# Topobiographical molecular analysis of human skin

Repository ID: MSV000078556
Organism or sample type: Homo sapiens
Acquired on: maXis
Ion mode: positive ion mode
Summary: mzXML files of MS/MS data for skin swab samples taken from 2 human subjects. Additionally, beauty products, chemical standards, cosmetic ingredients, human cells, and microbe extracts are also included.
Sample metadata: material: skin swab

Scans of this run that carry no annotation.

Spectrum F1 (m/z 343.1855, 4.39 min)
Mass | RA
105.0338 | 60
106.0358 | 9
135.1175 | 5
138.0358 | 6
141.0585 | 6
142.0804 | 5
156.9989 | 6
163.0753 | 100
163.1987 | 5
164.0772 | 15
175.0764 | 6
190.0826 | 6
193.1253 | 5
211.1360 | 6
217.1497 | 5
233.0431 | 6
235.2121 | 6
264.1095 | 5
271.1492 | 6
289.1398 | 5
293.2144 | 7
299.1164 | 6

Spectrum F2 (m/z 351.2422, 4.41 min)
Mass | RA
109.1025 | 19
137.0960 | 19
151.0975 | 24
165.1228 | 19
182.0930 | 19
190.1291 | 24
193.1263 | 19
199.1123 | 19
213.0557 | 19
224.1040 | 21
225.1649 | 19
233.1128 | 19
237.0958 | 21
259.1487 | 20
299.1954 | 19
301.1519 | 19
306.2451 | 19
311.1394 | 31
312.1302 | 25
332.0473 | 20
340.1461 | 22
349.1975 | 100

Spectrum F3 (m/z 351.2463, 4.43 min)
Mass | RA
113.0501 | 54
117.0012 | 59
131.1103 | 49
151.1004 | 54
177.0920 | 49
199.0955 | 56
211.1389 | 46
212.1020 | 56
228.0981 | 49
232.1486 | 66
247.1418 | 56
253.0685 | 46
257.1905 | 46
263.1746 | 51
277.1171 | 78
291.1833 | 90
292.1666 | 51
296.1734 | 59
298.1303 | 51
315.2169 | 46
318.2173 | 46
349.2003 | 100

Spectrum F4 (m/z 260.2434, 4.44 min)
Mass | RA
105.0355 | 9
106.0867 | 100
115.0566 | 7
121.0900 | 8
129.9790 | 7
167.1088 | 10
169.9090 | 7
178.0988 | 9
184.0864 | 11
186.0907 | 8
199.1706 | 71
200.1766 | 6
201.0838 | 9
201.1374 | 10
212.1454 | 7
225.1456 | 7
227.1682 | 12
242.2086 | 7
247.0792 | 8
248.1304 | 9
249.1022 | 9
253.1254 | 7

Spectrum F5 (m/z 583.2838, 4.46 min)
Mass | RA
111.0419 | 31
128.0614 | 42
132.0566 | 33
139.0443 | 35
151.1135 | 33
177.1122 | 57
184.0998 | 35
210.0683 | 33
267.1520 | 63
315.2943 | 34
322.1304 | 33
363.2108 | 31
371.1731 | 45
381.9096 | 46
397.7560 | 35
509.3109 | 35
512.8392 | 33
563.3538 | 34
580.3528 | 54
581.2264 | 37
581.2827 | 42
581.3651 | 100

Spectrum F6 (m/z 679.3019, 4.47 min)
Mass | RA
105.0677 | 5
116.0310 | 5
121.0747 | 5
125.0578 | 5
131.0851 | 10
158.1043 | 6
168.0945 | 4
256.1456 | 5
263.1680 | 5
297.1743 | 5
337.1019 | 46
337.2121 | 7
338.1074 | 5
353.1942 | 5
365.1366 | 100
366.1367 | 28
367.1463 | 7
496.1251 | 5
534.3107 | 5
600.3000 | 5
638.7009 | 5
641.3365 | 5

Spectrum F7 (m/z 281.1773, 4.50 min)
Mass | RA
103.0552 | 25
105.0693 | 24
107.0480 | 33
115.0546 | 25
117.0694 | 34
123.0411 | 21
129.0719 | 19
133.0662 | 69
147.0781 | 35
165.0692 | 19
171.1148 | 49
172.1228 | 21
181.0703 | 19
187.1129 | 52
197.0613 | 25
199.0748 | 39
211.0746 | 100
212.0791 | 25
225.0908 | 51
239.1059 | 37
240.1075 | 31
263.1438 | 20

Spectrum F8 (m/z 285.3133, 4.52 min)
Mass | RA
95.0906 | 6
111.0843 | 5
121.1002 | 5
137.1332 | 5
145.0772 | 6
155.1038 | 10
167.1113 | 5
173.0435 | 5
177.1237 | 5
181.0722 | 5
184.0944 | 6
189.0723 | 5
209.0955 | 5
212.0903 | 5
233.1340 | 6
239.9959 | 5
240.2325 | 100
241.2374 | 23
242.2341 | 8
247.2104 | 5
251.1995 | 6
263.2003 | 5

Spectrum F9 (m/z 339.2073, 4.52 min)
Mass | RA
100.0768 | 5
123.0759 | 4
145.0988 | 4
147.0499 | 4
161.1285 | 4
195.0651 | 4
207.1388 | 6
258.0935 | 5
263.1454 | 5
269.0447 | 6
291.2089 | 4
301.2070 | 5
302.1740 | 4
303.1563 | 4
320.2527 | 4
337.1039 | 100
337.1987 | 5
337.2324 | 6

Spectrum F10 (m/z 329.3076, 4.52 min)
Mass | RA
105.0329 | 24
111.0843 | 6
112.0776 | 6
130.0844 | 7
149.0597 | 100
154.8018 | 7
163.0726 | 6
175.1474 | 6
195.1345 | 6
236.0604 | 8
237.1566 | 7
243.1602 | 6
257.0884 | 7
257.1865 | 6
261.1175 | 6
267.2736 | 6
274.2253 | 6
276.1250 | 6
281.1161 | 7
286.0512 | 7
293.2130 | 6
327.1900 | 6

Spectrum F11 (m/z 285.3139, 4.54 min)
Mass | RA
240.2326 | 100
241.2342 | 18

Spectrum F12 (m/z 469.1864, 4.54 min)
Mass | RA
97.1039 | 24
107.0854 | 22
144.0947 | 26
149.0263 | 24
203.1527 | 26
231.1348 | 24
233.0763 | 23
247.1135 | 28
258.0680 | 24
260.1129 | 22
261.1095 | 100
261.1496 | 23
267.1534 | 30
276.1679 | 26
340.1717 | 26
351.1758 | 27
381.0898 | 27
389.1158 | 24
415.2484 | 23
433.2505 | 44
442.2217 | 22
450.2940 | 26

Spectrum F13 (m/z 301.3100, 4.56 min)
Mass | RA
113.0624 | 5
240.2322 | 100
240.2727 | 5
241.2343 | 24
242.2351 | 6
299.0715 | 4

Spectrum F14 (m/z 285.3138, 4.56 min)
Mass | RA
100.9310 | 7
106.0875 | 15
111.0780 | 7
113.0589 | 13
129.0964 | 6
144.1424 | 7
149.1307 | 7
156.1082 | 7
161.0604 | 7
181.0668 | 7
183.0681 | 7
187.1717 | 7
191.1118 | 7
227.0842 | 7
237.1015 | 7
240.1992 | 7
240.2307 | 100
241.1091 | 9
241.2346 | 26
249.1887 | 8
252.1994 | 8
260.0841 | 7

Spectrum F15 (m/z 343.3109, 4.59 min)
Mass | RA
105.0337 | 12
163.0756 | 31
164.0782 | 5
240.2324 | 100
241.2340 | 15

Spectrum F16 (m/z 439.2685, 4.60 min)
Mass | RA
130.9805 | 77
135.0135 | 68
153.0924 | 84
164.1178 | 77
217.1107 | 77
223.0933 | 77
239.9313 | 71
245.0707 | 77
249.1461 | 81
261.1112 | 68
267.1697 | 68
281.1163 | 81
346.2529 | 71
390.7492 | 68
399.1572 | 68
403.2474 | 77
405.7302 | 71
408.1125 | 71
415.1473 | 81
436.2799 | 100
437.2102 | 81
437.2703 | 97

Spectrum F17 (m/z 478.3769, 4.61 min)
Mass | RA
109.0216 | 7
121.0398 | 8
126.0939 | 8
127.0759 | 7
135.1199 | 8
163.0752 | 8
169.1195 | 8
171.0201 | 9
194.1333 | 9
209.0525 | 10
229.1413 | 8
230.1295 | 9
251.0768 | 9
288.1096 | 9
294.1683 | 9
298.2780 | 8
304.1127 | 8
316.2857 | 100
317.2905 | 22
375.1831 | 8
384.1434 | 8
467.7754 | 8

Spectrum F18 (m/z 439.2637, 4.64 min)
Mass | RA
104.0618 | 37
105.0356 | 41
105.0702 | 42
117.0700 | 41
127.9695 | 36
173.1326 | 37
217.0560 | 63
219.1406 | 41
221.0815 | 37
275.1052 | 39
346.6860 | 37
369.2378 | 39
370.1897 | 41
373.2524 | 41
383.2166 | 42
412.1389 | 37
424.2916 | 37
425.0987 | 42
431.6580 | 41
436.2707 | 49
437.2497 | 100
437.2860 | 63

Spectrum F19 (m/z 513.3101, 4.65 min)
Mass | RA
95.0841 | 48
136.0807 | 45
147.1248 | 38
155.1064 | 46
178.1122 | 39
187.0848 | 43
209.0784 | 35
211.1349 | 38
213.1632 | 35
225.2843 | 42
262.1288 | 35
265.2268 | 41
295.1888 | 35
312.0938 | 39
334.1956 | 35
378.1736 | 45
393.1819 | 39
399.2686 | 36
452.1484 | 39
479.3327 | 100
510.3095 | 42
511.2841 | 61

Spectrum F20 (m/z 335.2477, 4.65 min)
Mass | RA
106.0384 | 30
112.0020 | 30
114.1053 | 38
125.0957 | 31
127.1118 | 42
137.1054 | 33
147.1248 | 38
149.0601 | 95
150.0619 | 100
167.1088 | 31
169.1273 | 44
205.1092 | 31
218.1235 | 34
229.0751 | 31
234.9927 | 42
239.1959 | 31
253.0623 | 33
263.1586 | 33
279.2261 | 34
281.1097 | 31
286.1086 | 42
316.2839 | 77

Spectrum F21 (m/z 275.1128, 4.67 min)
Mass | RA
105.0304 | 93
105.0723 | 89
106.0405 | 82
107.0872 | 71
117.0588 | 93
121.1010 | 89
124.9935 | 68
152.1174 | 79
163.0722 | 68
163.1057 | 89
180.0784 | 68
191.0514 | 68
192.0695 | 82
193.0904 | 68
204.1033 | 79
211.1678 | 89
211.9834 | 68
214.1134 | 82
238.1853 | 100
254.1102 | 86
259.1632 | 75
273.1798 | 82

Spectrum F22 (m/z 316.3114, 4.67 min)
Mass | RA
99.0787 | 6
105.0346 | 38
137.0961 | 8
143.0632 | 6
149.0600 | 100
149.1380 | 6
150.0637 | 13
153.1318 | 6
157.0886 | 8
180.1371 | 7
195.1374 | 5
208.0907 | 7
242.0177 | 6
243.1263 | 6
250.2539 | 11
256.0408 | 6
279.1968 | 9
280.2270 | 7
280.2772 | 6
291.0802 | 7
298.2162 | 6
308.1653 | 7

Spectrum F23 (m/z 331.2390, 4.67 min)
Mass | RA
105.0337 | 28
106.0364 | 6
122.9260 | 11
125.0983 | 15
149.0596 | 100
150.0608 | 13
153.0875 | 7
167.1114 | 7
171.1006 | 34
175.0949 | 6
176.9863 | 11
189.1129 | 29
192.1247 | 7
209.1244 | 6
225.1142 | 8
259.2108 | 6
279.1954 | 14
281.2030 | 8
290.0974 | 7
294.0286 | 9
295.1906 | 9
329.1751 | 8

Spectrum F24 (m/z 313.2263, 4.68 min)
Mass | RA
105.0335 | 45
107.0255 | 10
113.0628 | 10
149.0592 | 100
153.1319 | 9
160.1207 | 10
163.0702 | 8
167.1114 | 10
171.1040 | 9
182.9875 | 8
195.0819 | 10
198.1149 | 11
207.1396 | 8
208.1308 | 10
225.0546 | 8
229.0751 | 9
261.1840 | 15
279.1946 | 31
280.2104 | 9
293.2162 | 10
311.1166 | 11
311.2584 | 9

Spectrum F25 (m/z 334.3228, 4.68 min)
Mass | RA
105.0336 | 16
149.0596 | 100
149.1029 | 4
150.0646 | 24
178.9855 | 5
189.1214 | 5
201.0048 | 5
253.0605 | 4
279.1983 | 16
280.2585 | 5
281.2737 | 4
297.2070 | 6
298.2775 | 9
299.2803 | 5
316.2867 | 15
317.1918 | 4
317.2835 | 13
318.2968 | 6
332.6888 | 4

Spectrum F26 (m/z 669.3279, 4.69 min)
Mass | RA
117.0716 | 100
130.0696 | 66
153.0726 | 71
168.1041 | 71
197.1198 | 85
215.1065 | 71
227.0975 | 66
227.1461 | 68
233.1522 | 63
250.1387 | 83
264.1333 | 73
282.1772 | 71
316.2932 | 76
360.2274 | 98
407.2434 | 71
449.2147 | 71
456.0883 | 63
482.1470 | 66
549.2301 | 85
557.2783 | 66
559.2371 | 81
667.3770 | 66

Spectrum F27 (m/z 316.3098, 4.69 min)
Mass | RA
105.0334 | 10
107.0720 | 5
149.0597 | 37
150.0622 | 7
197.1904 | 4
250.2524 | 22
251.2541 | 6
278.2475 | 8
279.1934 | 8
280.2638 | 100
281.2658 | 23
298.2724 | 10
299.2734 | 6

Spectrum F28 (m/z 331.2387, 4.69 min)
Mass | RA
93.0773 | 13
105.0332 | 15
106.0362 | 8
109.0319 | 10
124.1213 | 7
129.0543 | 7
137.0936 | 8
139.0748 | 9
145.0988 | 8
149.0593 | 100
171.1022 | 8
172.9860 | 10
189.1095 | 13
195.9981 | 8
234.0456 | 8
249.0958 | 8
293.2086 | 11
294.2139 | 14
295.2249 | 11
296.2040 | 14
298.2792 | 11
316.2820 | 26

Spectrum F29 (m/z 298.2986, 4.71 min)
Mass | RA
97.0686 | 6
107.0851 | 14
109.0672 | 5
167.0317 | 6
169.1221 | 6
183.1063 | 8
183.1770 | 6
211.1389 | 5
220.0893 | 5
235.2456 | 6
250.2509 | 18
257.2495 | 8
260.2429 | 11
262.2545 | 10
268.2643 | 9
275.2610 | 7
278.2516 | 8
279.1994 | 6
279.2347 | 9
280.2647 | 100
281.2656 | 19
295.2433 | 5

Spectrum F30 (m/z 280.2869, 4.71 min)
Mass | RA
93.0620 | 24
106.0670 | 27
107.0685 | 28
109.1046 | 27
123.0703 | 46
126.0983 | 28
137.0192 | 24
137.1333 | 26
142.0709 | 30
147.1175 | 26
185.1021 | 26
207.9472 | 28
210.1174 | 24
215.9267 | 32
233.0552 | 24
248.2379 | 100
250.2514 | 46
251.2519 | 40
261.1819 | 29
262.2465 | 40
265.2590 | 26
278.2464 | 37
